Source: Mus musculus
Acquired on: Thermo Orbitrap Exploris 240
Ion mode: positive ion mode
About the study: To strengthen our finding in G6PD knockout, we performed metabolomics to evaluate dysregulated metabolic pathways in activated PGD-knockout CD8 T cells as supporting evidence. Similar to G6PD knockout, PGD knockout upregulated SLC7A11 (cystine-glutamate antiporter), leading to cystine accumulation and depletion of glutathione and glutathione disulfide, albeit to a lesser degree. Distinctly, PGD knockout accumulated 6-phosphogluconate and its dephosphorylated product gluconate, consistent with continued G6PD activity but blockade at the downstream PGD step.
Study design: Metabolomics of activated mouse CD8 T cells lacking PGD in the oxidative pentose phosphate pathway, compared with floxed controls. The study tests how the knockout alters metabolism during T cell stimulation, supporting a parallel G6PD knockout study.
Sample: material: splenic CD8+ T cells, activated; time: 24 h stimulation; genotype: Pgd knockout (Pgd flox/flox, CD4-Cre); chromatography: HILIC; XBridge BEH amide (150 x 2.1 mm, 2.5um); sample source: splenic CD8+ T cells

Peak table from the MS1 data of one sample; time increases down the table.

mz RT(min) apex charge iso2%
437.266 6.87 2.1e5 1 -
468.309 6.87 1.9e5 - -
428.277 6.87 1.8e5 1 -
467.348 6.87 1.8e5 - -
510.136 6.87 1.5e5 1 -
476.277 6.87 1.4e5 1 -
352.133 6.87 1.4e5 - -
502.293 6.87 1.4e5 1 -
480.309 6.87 1.3e5 - -
533.326 6.87 1.3e5 - -
508.376 6.87 1.2e5 - -
419.256 6.87 1.1e5 - -
508.340 6.87 9.0e4 - -
459.251 6.87 8.2e4 - -
510.392 6.87 7.5e4 - -
200.237 6.87 7.0e4 - -
452.277 6.87 6.9e4 - -
713.100 6.87 6.3e4 - -
500.277 6.87 6.1e4 - -
435.250 6.87 6.0e4 - -
190.050 6.87 5.9e4 - -
478.293 6.87 5.5e4 - -
421.271 6.87 4.7e4 - -
711.103 6.87 4.7e4 - -
583.324 6.87 4.5e4 - -
145.032 6.87 4.4e4 - -
456.308 6.87 4.3e4 - -
441.240 6.87 3.6e4 - -
176.070 6.87 3.5e4 - -
526.314 6.87 3.4e4 - -
180.065 6.88 3.0e5 1 -
186.221 6.88 2.7e5 1 -
363.553 6.88 7.1e4 - -
227.658 6.88 6.2e4 - -
712.997 6.88 5.4e4 - -
709.032 6.88 4.5e4 - -
711.007 6.88 4.1e4 - -
426.261 6.88 4.0e4 - -
717.018 6.88 4.0e4 - -
409.235 6.88 3.7e4 - -
346.132 6.88 3.6e4 - -
660.063 6.88 3.6e4 - -
388.254 6.90 7.1e5 1 -
305.157 6.90 5.2e5 1 -
237.196 6.90 4.4e5 1 -
432.280 6.90 2.8e5 1 -
327.201 6.90 2.3e5 1 -
337.051 6.90 1.5e5 - -
177.112 6.90 1.4e5 - -
212.149 6.90 1.4e5 - -
349.183 6.90 1.2e5 - -
202.086 6.90 1.2e5 - -
476.306 6.90 1.1e5 1 -
709.058 6.90 1.0e5 - -
130.163 6.90 6.1e4 - -
564.359 6.90 4.8e4 - -
314.544 6.90 4.5e4 - -
715.001 6.90 4.2e4 - -
366.549 6.92 1.2e5 - -
310.550 6.92 9.3e4 - -
449.192 6.92 7.3e4 - -
520.332 6.92 6.4e4 - -
471.556 6.92 4.2e4 - -
658.066 6.92 3.4e4 - -
122.096 6.94 6.1e5 - -
141.067 6.94 3.0e5 - -
339.048 6.94 2.7e5 - -
715.031 6.94 1.6e5 - -
365.550 6.94 1.6e5 - -
711.038 6.94 1.5e5 1 104
126.037 6.94 1.3e5 - -
364.552 6.94 1.2e5 - -
367.547 6.94 7.4e4 - -
182.190 6.94 6.1e4 - -
195.117 6.94 4.0e4 - -
473.553 6.94 3.8e4 - -
879.067 6.95 7.7e4 - -
715.105 6.95 7.6e4 - -
196.206 6.95 5.5e4 - -
124.087 6.95 5.3e4 - -
390.055 6.95 4.8e4 - -
525.557 6.95 3.7e4 - -
124.040 6.97 2.2e5 - -
713.108 6.97 8.2e4 - -
711.112 6.97 7.2e4 - -
168.123 6.97 5.1e4 - -
877.571 6.97 4.3e4 - -
550.562 6.97 4.2e4 - -
868.084 6.97 3.7e4 - -
288.217 6.97 3.6e4 - -
148.043 6.99 2.9e5 - -
143.064 6.99 1.9e5 - -
234.041 6.99 1.1e5 - -
394.049 6.99 7.7e4 - -
150.112 6.99 5.8e4 - -
178.040 6.99 5.0e4 - -
472.555 6.99 4.0e4 - -
397.044 6.99 3.6e4 - -
287.044 7.01 7.0e5 - -
872.077 7.01 6.8e5 - -
555.056 7.01 6.8e5 - -
871.079 7.01 4.5e5 - -
446.054 7.01 4.4e5 1 53
556.054 7.01 4.0e5 1 15
444.057 7.01 3.5e5 1 -
393.050 7.01 3.1e5 - -
391.053 7.01 3.0e5 - -
232.044 7.01 2.7e5 - -
419.552 7.01 2.4e5 - -
499.056 7.01 2.3e5 1 71
289.041 7.01 2.0e5 - -
230.047 7.01 1.9e5 - -
417.555 7.01 1.8e5 - -
713.566 7.01 1.8e5 - -
420.550 7.01 1.8e5 1 27
497.059 7.01 1.7e5 1 -
312.547 7.01 1.6e5 - -
712.568 7.01 1.6e5 - -
607.059 7.01 1.3e5 1 53
605.062 7.01 1.2e5 - -
341.045 7.01 1.2e5 - -
711.570 7.01 1.2e5 - -
302.196 7.01 1.1e5 1 -
313.545 7.01 1.1e5 - -
552.559 7.01 1.0e5 - -
554.556 7.01 1.0e5 1 28
874.573 7.01 1.0e5 1 60
869.082 7.01 1.0e5 - -
606.061 7.01 9.3e4 - -
442.060 7.01 8.7e4 - -
450.048 7.01 8.3e4 - -
194.070 7.01 8.2e4 - -
821.070 7.01 6.7e4 - -
495.062 7.01 5.6e4 - -
817.077 7.01 5.2e4 - -
604.064 7.01 5.2e4 - -
443.058 7.01 4.7e4 - -
449.049 7.01 3.8e4 - -
286.045 7.01 3.5e4 - -
283.050 7.02 6.2e5 - -
550.063 7.02 4.8e5 - -
870.080 7.02 2.4e5 - -
418.553 7.02 2.3e5 - -
311.548 7.02 1.7e5 - -
714.565 7.02 1.6e5 - -
344.041 7.02 1.6e5 - -
395.047 7.02 1.4e5 - -
549.065 7.02 1.4e5 - -
183.034 7.02 1.3e5 - -
553.557 7.02 1.1e5 - -
389.056 7.02 9.6e4 - -
872.576 7.02 9.1e4 - -
196.067 7.02 8.3e4 - -
503.051 7.02 8.3e4 - -
551.560 7.02 7.2e4 - -
716.562 7.02 6.8e4 1 34
710.571 7.02 6.2e4 - -
819.074 7.02 6.2e4 - -
715.022 7.02 6.1e4 - -
871.578 7.02 5.6e4 - -
180.037 7.02 5.1e4 - -
870.579 7.02 3.7e4 - -
725.048 7.02 3.6e4 - -
823.069 7.02 3.6e4 - -
545.207 7.04 1.8e5 1 -
392.052 7.04 1.3e5 - -
873.575 7.04 1.1e5 - -
416.556 7.04 7.9e4 - -
603.065 7.04 5.1e4 - -
880.064 7.04 4.2e4 - -
140.143 7.04 4.1e4 - -
171.043 7.06 1.1e5 - -
130.050 7.06 7.1e4 - -
227.660 7.06 5.2e4 - -
713.120 7.06 3.6e4 - -
717.102 7.06 3.5e4 - -
343.005 7.08 4.1e4 - -
510.169 7.08 3.6e4 1 -
345.002 7.08 3.6e4 - -
202.078 7.09 6.8e5 - -
482.141 7.09 5.1e4 1 -
263.096 7.13 2.5e5 1 4
154.017 7.13 6.5e4 - -
243.134 7.16 3.7e4 - -
226.092 7.16 3.6e4 - -
483.343 7.16 3.5e4 1 -
466.316 7.18 3.7e4 1 -
146.117 7.21 4.3e4 - -
268.104 7.24 5.0e4 - -
550.161 7.24 3.5e4 - -
137.046 7.29 4.6e5 - -
249.107 7.29 2.8e5 - -
152.022 7.29 1.8e5 - -
327.201 7.29 1.4e5 - -
371.167 7.29 6.3e4 1 -
194.006 7.29 6.0e4 - -
307.065 7.29 4.3e4 - -
228.123 7.29 4.0e4 - -
172.119 7.32 4.1e5 1 -
159.028 7.32 3.4e5 - -
